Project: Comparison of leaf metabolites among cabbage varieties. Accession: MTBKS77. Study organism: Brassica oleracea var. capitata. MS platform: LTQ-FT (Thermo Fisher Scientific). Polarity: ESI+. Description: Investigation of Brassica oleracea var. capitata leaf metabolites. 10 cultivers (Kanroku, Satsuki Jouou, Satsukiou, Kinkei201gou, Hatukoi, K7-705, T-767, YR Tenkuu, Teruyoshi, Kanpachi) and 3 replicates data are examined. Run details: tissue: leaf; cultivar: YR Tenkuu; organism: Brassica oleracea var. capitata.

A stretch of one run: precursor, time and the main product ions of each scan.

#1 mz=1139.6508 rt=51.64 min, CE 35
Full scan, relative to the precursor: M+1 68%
Ion m/z	norm. int.
914.538	1
1010.581	4
1053.612	3
1081.555	100
1082.615	3
1111.633	4
1121.601	38
1122.647	1

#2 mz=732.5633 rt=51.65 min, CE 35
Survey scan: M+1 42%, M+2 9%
Ion m/z	norm. int.
552.434	10
569.887	12
570.497	100
714.101	1
714.721	2

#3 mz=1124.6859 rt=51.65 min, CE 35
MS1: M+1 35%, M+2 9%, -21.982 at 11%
Ion m/z	norm. int.
863.396	2
864.582	2
881.566	1
882.588	1
898.498	2
899.482	2
994.604	6
995.605	6
1037.652	2
1038.693	4
1062.671	1
1065.640	69
1066.643	100
1067.666	2
1095.610	3
1096.645	5
1105.633	14
1106.666	28

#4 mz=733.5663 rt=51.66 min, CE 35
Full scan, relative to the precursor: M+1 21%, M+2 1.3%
Ion m/z	norm. int.
219.239	1
309.886	1
397.211	2
413.292	1
423.385	4
452.517	1
469.405	2
497.484	1
521.190	4
522.304	2
552.444	2
553.588	7
570.306	21
571.463	100
602.656	2
612.335	3
621.629	1
635.445	3
659.642	1
684.356	2
706.831	2
715.401	4
716.333	4

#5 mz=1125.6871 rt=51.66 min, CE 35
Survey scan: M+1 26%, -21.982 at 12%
Ion m/z	norm. int.
864.567	2
865.543	2
899.651	2
900.704	1
995.633	7
996.701	6
1038.719	4
1039.672	4
1063.774	1
1066.635	100
1067.638	88
1096.563	3
1097.751	4
1106.689	22
1107.696	24

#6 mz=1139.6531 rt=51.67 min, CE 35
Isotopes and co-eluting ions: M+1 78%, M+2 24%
Ion m/z	norm. int.
914.555	2
1010.491	4
1053.634	2
1081.577	100
1082.579	3
1111.681	4
1120.995	2
1121.644	35
1122.650	1

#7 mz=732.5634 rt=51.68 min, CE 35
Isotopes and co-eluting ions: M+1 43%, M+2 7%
Ion m/z	norm. int.
534.454	1
552.453	9
570.455	100
714.325	3

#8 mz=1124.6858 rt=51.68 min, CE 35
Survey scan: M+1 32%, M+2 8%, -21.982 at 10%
Ion m/z	norm. int.
863.594	2
864.689	2
882.450	1
898.581	1
899.633	1
949.736	1
994.566	5
995.594	6
1037.579	2
1038.627	4
1062.691	2
1065.637	56
1066.615	100
1067.677	2
1095.705	2
1096.693	4
1105.726	11
1106.752	25

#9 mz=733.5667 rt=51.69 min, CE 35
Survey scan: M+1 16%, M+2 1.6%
Ion m/z	norm. int.
378.190	1
382.303	3
453.245	5
459.337	2
465.386	2
490.573	3
507.914	2
521.412	4
541.524	3
544.116	2
546.431	1
552.457	4
553.356	12
570.411	24
571.371	100
587.716	4
593.193	2
594.050	4
603.525	2
620.651	3
622.444	4
633.328	3
635.156	2
645.917	5
669.394	8
673.139	2
698.265	4
715.473	7

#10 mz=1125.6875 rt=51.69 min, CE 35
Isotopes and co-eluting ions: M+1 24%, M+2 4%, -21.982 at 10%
Ion m/z	norm. int.
864.578	3
865.484	2
882.585	1
899.577	2
900.635	1
949.657	1
994.598	2
995.623	8
996.657	5
1038.607	5
1039.671	4
1062.599	1
1063.709	1
1065.680	9
1066.676	100
1067.635	94
1068.617	2
1096.735	4
1097.730	3
1106.640	22
1107.671	24

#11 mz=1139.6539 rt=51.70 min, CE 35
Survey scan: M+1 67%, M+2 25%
Ion m/z	norm. int.
914.402	2
1010.592	4
1053.686	3
1081.552	100
1082.626	2
1111.572	3
1121.638	38

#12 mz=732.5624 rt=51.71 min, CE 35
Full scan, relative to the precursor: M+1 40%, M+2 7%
Ion m/z	norm. int.
552.523	8
570.398	100
714.455	2

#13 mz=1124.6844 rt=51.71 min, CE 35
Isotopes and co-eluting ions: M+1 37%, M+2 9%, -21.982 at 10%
Ion m/z	norm. int.
863.639	3
864.569	2
898.556	2
899.630	2
948.743	1
994.562	8
995.565	7
1037.632	4
1038.655	4
1061.652	1
1062.770	2
1065.648	100
1066.651	98
1067.612	2
1095.693	4
1096.690	3
1105.664	21
1106.658	23

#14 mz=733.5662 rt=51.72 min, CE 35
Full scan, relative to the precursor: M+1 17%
Ion m/z	norm. int.
237.069	1
425.442	3
436.257	3
448.205	1
451.482	1
477.235	1
491.449	3
521.439	2
522.534	4
526.737	2
534.617	1
535.666	3
553.357	15
554.042	7
570.695	31
571.446	100
612.722	3
615.959	2
619.399	2
635.558	1
638.886	2
650.388	4
653.312	1
669.244	5
670.761	3
701.289	2
715.258	10
717.428	2

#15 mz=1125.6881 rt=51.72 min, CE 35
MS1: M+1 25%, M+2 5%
Ion m/z	norm. int.
864.448	2
865.519	2
882.587	1
899.530	2
949.536	1
950.675	1
968.717	1
994.848	1
995.652	5
996.640	8
1038.708	4
1039.714	4
1062.692	1
1063.773	1
1066.069	21
1066.816	85
1067.663	100
1068.660	2
1096.603	3
1097.643	3
1106.593	18
1107.645	32

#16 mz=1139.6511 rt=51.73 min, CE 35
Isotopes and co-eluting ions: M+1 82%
Ion m/z	norm. int.
1010.471	4
1053.594	2
1081.578	100
1082.638	3
1111.700	2
1121.032	3
1121.667	35
1122.642	1

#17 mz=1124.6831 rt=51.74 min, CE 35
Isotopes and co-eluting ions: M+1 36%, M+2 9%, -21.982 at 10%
Ion m/z	norm. int.
723.713	2
864.297	2
899.515	2
949.548	1
995.605	6
1038.642	5
1062.743	1
1065.835	21
1066.665	100
1067.566	4
1096.650	4
1106.017	3
1106.707	24

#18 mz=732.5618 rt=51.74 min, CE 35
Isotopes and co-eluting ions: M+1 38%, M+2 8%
Ion m/z	norm. int.
488.461	1
534.571	2
552.436	7
570.396	100
714.367	3
723.389	1

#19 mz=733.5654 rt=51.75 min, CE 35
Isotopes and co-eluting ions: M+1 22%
Ion m/z	norm. int.
357.160	1
410.458	1
453.396	1
474.964	1
521.156	4
540.095	3
553.409	18
570.408	19
571.464	100
575.465	3
582.383	2
589.921	1
590.639	1
613.313	2
633.487	2
645.234	2
647.436	2
658.316	2
665.842	2
675.289	2
709.787	2
715.415	10
729.069	2

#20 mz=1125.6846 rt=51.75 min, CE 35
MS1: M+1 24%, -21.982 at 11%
Ion m/z	norm. int.
864.719	2
865.659	2
899.627	1
900.529	1
950.760	2
995.630	5
996.598	7
1038.617	2
1039.710	5
1066.618	57
1067.627	100
1068.619	1
1096.633	2
1097.637	4
1106.812	15
1107.707	26

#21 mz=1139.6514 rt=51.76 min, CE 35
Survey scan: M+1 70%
Ion m/z	norm. int.
1010.536	4
1053.706	2
1081.573	100
1082.579	2
1111.621	2
1120.992	3
1121.615	35

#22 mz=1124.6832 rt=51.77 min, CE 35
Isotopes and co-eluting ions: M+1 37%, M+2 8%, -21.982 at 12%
Ion m/z	norm. int.
863.554	2
864.525	1
898.566	1
899.571	1
948.547	1
949.662	1
967.635	1
994.544	7
995.618	7
1037.611	3
1038.711	4
1061.637	2
1062.718	1
1065.666	96
1066.631	100
1067.694	2
1095.632	4
1096.669	4
1105.749	25
1106.689	23

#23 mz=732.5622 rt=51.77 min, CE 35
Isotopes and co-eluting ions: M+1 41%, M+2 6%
Ion m/z	norm. int.
534.228	1
552.545	8
570.375	100

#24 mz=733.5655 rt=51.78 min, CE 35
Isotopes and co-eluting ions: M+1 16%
Ion m/z	norm. int.
215.061	2
240.267	1
437.381	1
453.387	2
521.381	1
522.414	2
553.206	11
555.641	1
558.564	1
570.426	15
571.401	100
572.173	3
577.618	2
603.117	3
609.170	1
615.551	1
620.643	2
621.625	3
626.414	1
639.686	2
675.491	3
693.363	1
697.619	2
699.626	2
701.933	2
715.294	5
716.199	7
724.127	2

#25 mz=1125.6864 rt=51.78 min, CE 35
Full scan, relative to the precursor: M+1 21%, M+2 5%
Ion m/z	norm. int.
864.576	2
865.511	2
899.614	2
900.622	1
994.740	1
995.646	5
996.575	6
1038.544	2
1039.606	4
1063.778	1
1066.584	74
1067.599	100
1096.693	2
1097.656	4
1106.569	16
1107.668	28

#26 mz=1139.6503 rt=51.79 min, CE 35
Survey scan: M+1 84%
Ion m/z	norm. int.
914.559	1
1010.552	4
1053.610	3
1081.562	100
1082.627	2
1111.603	3
1121.570	35
1122.555	1

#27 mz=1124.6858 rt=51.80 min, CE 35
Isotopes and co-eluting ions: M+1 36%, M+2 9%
Ion m/z	norm. int.
863.322	1
864.444	2
899.668	1
949.648	1
994.550	3
995.577	6
1037.783	1
1038.703	4
1062.744	1
1065.782	33
1066.644	100
1067.695	2
1096.741	4
1105.678	5
1106.645	25

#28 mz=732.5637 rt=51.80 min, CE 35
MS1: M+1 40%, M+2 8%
Ion m/z	norm. int.
534.540	2
552.534	5
570.425	100
714.312	3

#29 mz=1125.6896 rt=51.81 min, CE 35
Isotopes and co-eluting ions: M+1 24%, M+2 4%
Ion m/z	norm. int.
864.545	2
865.578	1
899.554	2
949.578	1
994.822	2
995.651	7
996.595	4
1038.666	4
1039.652	2
1062.736	1
1063.629	1
1065.981	15
1066.686	100
1067.625	69
1096.623	4
1097.748	3
1106.575	24
1107.638	18

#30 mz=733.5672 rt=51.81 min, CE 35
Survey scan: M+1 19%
Ion m/z	norm. int.
281.819	2
303.193	2
383.412	2
421.407	3
453.132	4
509.423	3
521.492	7
522.239	2
535.388	4
537.379	2
548.436	3
552.844	3
553.560	9
570.363	19
571.428	100
587.342	2
603.492	3
612.157	4
613.336	3
618.612	4
621.681	4
635.610	2
675.697	2
685.310	2
697.385	2
701.220	2
715.403	5
716.039	4

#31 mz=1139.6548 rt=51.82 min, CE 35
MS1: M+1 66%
Ion m/z	norm. int.
914.428	2
1010.561	5
1053.708	3
1080.989	8
1081.600	100
1082.567	2
1111.629	2
1121.621	42

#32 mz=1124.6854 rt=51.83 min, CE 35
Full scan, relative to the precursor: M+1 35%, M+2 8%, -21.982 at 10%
Ion m/z	norm. int.
863.468	2
864.537	2
898.497	1
899.506	1
949.619	1
994.544	6
995.674	6
1037.510	3
1038.642	4
1062.755	1
1065.604	62
1066.614	100
1067.677	2
1095.613	2
1096.651	3
1105.601	13
1106.637	26

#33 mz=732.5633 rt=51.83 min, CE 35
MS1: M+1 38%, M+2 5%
Ion m/z	norm. int.
263.216	2
453.342	1
521.454	2
534.323	3
551.906	2
552.643	9
570.381	100
704.148	1
714.056	3
715.370	1

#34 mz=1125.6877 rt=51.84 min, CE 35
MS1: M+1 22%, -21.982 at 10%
Ion m/z	norm. int.
768.529	1
864.512	2
865.510	2
899.619	2
900.561	1
949.629	1
994.541	1
995.606	8
996.591	6
1038.801	4
1039.557	3
1062.557	2
1063.635	2
1066.592	97
1067.651	100
1068.549	1
1096.639	2
1097.631	3
1106.621	20
1107.675	28

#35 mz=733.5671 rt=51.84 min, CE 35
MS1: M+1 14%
Ion m/z	norm. int.
282.929	4
295.208	2
347.342	3
377.958	2
425.405	2
439.397	7
455.421	3
497.250	3
521.033	10
522.365	3
551.481	3
553.389	10
570.296	20
571.402	100
575.410	2
593.921	8
609.465	3
621.084	2
622.322	4
637.747	5
645.082	2
653.527	4
688.655	2
697.475	2
706.794	3
715.350	15
716.293	13
717.612	2

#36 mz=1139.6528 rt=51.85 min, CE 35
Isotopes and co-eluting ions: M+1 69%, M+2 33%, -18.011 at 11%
Ion m/z	norm. int.
914.670	2
1010.532	4
1053.545	3
1081.581	100
1082.475	2
1111.526	2
1121.584	40

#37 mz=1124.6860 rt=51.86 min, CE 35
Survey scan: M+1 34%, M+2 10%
Ion m/z	norm. int.
863.393	2
864.453	2
898.547	2
899.672	2
948.811	1
994.514	7
995.646	6
1037.578	3
1038.772	4
1061.626	1
1062.770	1
1065.660	88
1066.657	100
1067.591	3
1095.691	3
1096.655	4
1105.633	20
1106.737	27

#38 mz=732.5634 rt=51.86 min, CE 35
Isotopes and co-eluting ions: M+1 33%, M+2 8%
Ion m/z	norm. int.
227.027	1
298.361	1
453.049	1
521.664	1
522.653	2
552.336	17
570.378	100
611.355	3
653.989	2
655.610	2
658.898	2
698.962	1
700.969	1
714.203	2

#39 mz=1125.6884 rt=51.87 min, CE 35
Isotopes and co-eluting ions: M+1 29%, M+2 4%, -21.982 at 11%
Ion m/z	norm. int.
863.559	1
864.560	2
865.607	2
899.593	2
900.554	2
949.672	1
950.701	1
994.903	2
995.648	8
996.729	5
1038.118	1
1038.800	3
1039.729	3
1062.672	1
1063.599	2
1066.076	19
1066.714	95
1067.655	100
1096.629	4
1097.698	3
1106.655	25
1107.683	26

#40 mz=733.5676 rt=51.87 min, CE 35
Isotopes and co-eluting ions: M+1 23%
Ion m/z	norm. int.
281.153	2
282.125	2
301.271	3
313.232	2
425.299	3
453.311	6
475.065	4
491.370	2
494.271	4
521.467	9
525.389	3
540.464	5
547.380	2
553.291	8
570.342	22
571.330	100
572.102	3
585.138	3
593.319	2
605.403	6
622.868	8
635.484	2
638.566	3
657.622	2
689.947	6
697.379	3
715.238	8
715.929	6

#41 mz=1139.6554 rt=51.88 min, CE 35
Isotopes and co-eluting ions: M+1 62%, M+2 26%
Ion m/z	norm. int.
914.518	1
1010.501	5
1053.688	2
1081.579	100
1082.621	2
1111.473	3
1121.647	36

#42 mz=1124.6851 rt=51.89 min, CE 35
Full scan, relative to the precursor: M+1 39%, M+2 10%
Ion m/z	norm. int.
863.554	2
864.514	2
881.452	1
898.671	2
994.586	7
995.596	7
1037.699	4
1038.630	3
1061.750	1
1065.653	100
1066.627	92
1067.578	1
1095.568	4
1096.693	4
1105.634	23
1106.610	26

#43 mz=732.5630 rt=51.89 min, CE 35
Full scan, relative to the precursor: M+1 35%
Ion m/z	norm. int.
450.376	1
453.269	2
459.558	1
521.186	5
537.388	1
540.190	2
552.462	8
562.415	2
570.415	100
590.893	1
611.414	3
612.155	1
671.621	2
714.381	5
715.258	1

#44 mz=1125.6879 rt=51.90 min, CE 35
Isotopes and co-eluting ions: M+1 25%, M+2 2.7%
Ion m/z	norm. int.
864.528	3
865.658	1
899.589	2
900.573	1
949.716	1
950.621	1
967.586	1
994.795	2
995.636	8
996.604	7
1038.618	3
1039.578	4
1062.861	1
1063.857	1
1066.069	27
1066.672	93
1067.620	100
1068.568	1
1096.615	5
1097.614	4
1106.595	26
1107.636	25

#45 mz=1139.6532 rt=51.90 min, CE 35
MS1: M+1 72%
Ion m/z	norm. int.
914.636	1
1010.565	4
1053.616	4
1081.582	100
1082.589	2
1111.711	3
1121.018	3
1121.673	33
1122.623	1

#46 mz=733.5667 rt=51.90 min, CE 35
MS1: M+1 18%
Ion m/z	norm. int.
268.328	3
353.303	3
357.304	5
397.705	5
441.422	7
446.142	6
453.429	4
521.432	16
524.442	4
525.538	3
547.676	4
548.363	4
549.294	5
552.349	7
553.432	9
562.524	3
570.254	20
571.281	100
599.749	7
604.765	5
612.172	16
621.802	10
635.587	4
683.950	7
697.373	5
698.088	4
705.058	4
715.574	20

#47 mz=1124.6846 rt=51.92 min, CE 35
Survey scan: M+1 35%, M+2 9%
Ion m/z	norm. int.
863.559	3
864.551	2
898.521	1
899.568	1
948.640	1
949.593	1
994.558	4
995.535	7
1037.597	3
1038.597	4
1061.746	1
1062.719	2
1065.601	73
1066.616	100
1067.502	2
1095.538	3
1096.630	5
1105.625	17
1106.624	24

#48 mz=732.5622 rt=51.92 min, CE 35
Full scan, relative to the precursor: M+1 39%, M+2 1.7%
Ion m/z	norm. int.
348.292	2
362.437	1
439.150	2
446.155	1
488.538	2
491.126	1
500.530	1
521.573	1
534.341	2
534.949	1
536.955	2
547.152	1
552.558	8
569.761	6
570.410	100
571.159	3
574.638	1
579.069	1
592.434	1
609.388	3
620.303	1
668.719	1
676.065	4
688.503	3
704.590	2
714.385	4

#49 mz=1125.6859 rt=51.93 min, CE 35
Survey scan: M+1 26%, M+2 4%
Ion m/z	norm. int.
864.584	1
865.574	2
899.561	1
994.762	1
995.641	5
996.723	6
1038.685	2
1039.727	4
1063.649	2
1065.913	7
1066.661	61
1067.596	100
1068.564	1
1096.704	2
1097.641	4
1106.631	13
1107.649	32

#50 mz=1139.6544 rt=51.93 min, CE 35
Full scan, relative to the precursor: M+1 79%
Ion m/z	norm. int.
914.439	1
1010.506	4
1053.745	3
1081.571	100
1082.573	2
1111.794	2
1121.624	37

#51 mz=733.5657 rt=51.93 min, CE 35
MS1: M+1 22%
Ion m/z	norm. int.
279.316	6
351.322	4
371.700	7
377.316	4
397.443	5
453.300	10
463.210	4
508.970	4
517.618	5
521.456	21
523.419	6
525.392	4
547.674	7
552.413	4
553.467	14
570.280	36
571.449	100
612.239	9
619.450	10
621.158	14
622.589	7
647.488	6
648.380	5
675.574	14
679.137	3
697.627	3
715.446	11
716.392	5
